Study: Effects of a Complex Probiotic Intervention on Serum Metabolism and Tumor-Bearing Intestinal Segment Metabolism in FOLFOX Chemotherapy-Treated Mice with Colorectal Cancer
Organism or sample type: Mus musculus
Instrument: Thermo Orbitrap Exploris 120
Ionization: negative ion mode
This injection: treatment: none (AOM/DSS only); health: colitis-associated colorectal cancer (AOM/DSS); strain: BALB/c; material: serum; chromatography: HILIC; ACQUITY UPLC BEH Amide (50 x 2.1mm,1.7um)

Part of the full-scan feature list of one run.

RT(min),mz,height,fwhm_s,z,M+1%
0.06,321.895,3.6e4,9,-,-
0.10,302.927,1.9e4,5,-,-
0.10,135.045,1.8e4,6,-,-
0.11,621.773,1.9e4,5,-,-
0.13,736.700,2.7e4,5,-,-
0.13,200.173,2.0e4,7,-,-
0.13,435.844,1.9e4,5,-,-
0.14,391.287,1.9e4,6,-,-
0.15,241.000,2.3e4,6,-,-
0.15,390.868,2.1e4,5,-,-
0.15,789.729,1.9e4,5,-,-
0.19,248.972,2.4e5,3,-,-
0.22,109.029,1.5e6,6,-,-
0.22,563.279,1.0e6,4,-,-
0.23,309.173,1.3e6,3,-,-
0.25,294.004,1.6e6,3,-,-
0.25,261.006,7.8e5,4,-,-
0.25,81.952,5.1e5,4,-,-
0.26,247.027,1.8e6,5,-,-
0.26,497.328,1.5e6,3,-,-
0.28,203.996,1.8e6,4,-,-
0.28,161.045,5.3e5,5,-,-
0.34,363.250,1.9e6,4,-,-
0.34,883.532,7.9e5,5,-,-
0.35,1042.831,1.9e6,3,-,-
0.35,361.235,1.7e6,7,-,-
0.35,1112.821,1.3e6,3,-,-
0.35,73.029,1.0e6,34,-,-
0.36,573.427,9.7e5,4,-,-
0.37,172.991,1.7e6,3,-,-
0.37,70.312,1.7e6,5,-,-
0.37,119.976,1.6e6,6,-,-
0.37,431.300,1.3e6,5,-,-
0.37,279.110,1.2e6,3,-,-
0.38,415.215,1.6e6,3,-,-
0.38,599.442,1.6e6,3,-,-
0.39,325.216,1.8e6,3,-,-
0.39,430.288,9.0e5,5,-,-
0.41,116.928,1.1e6,13,-,-
0.42,98.170,1.7e6,2,-,-
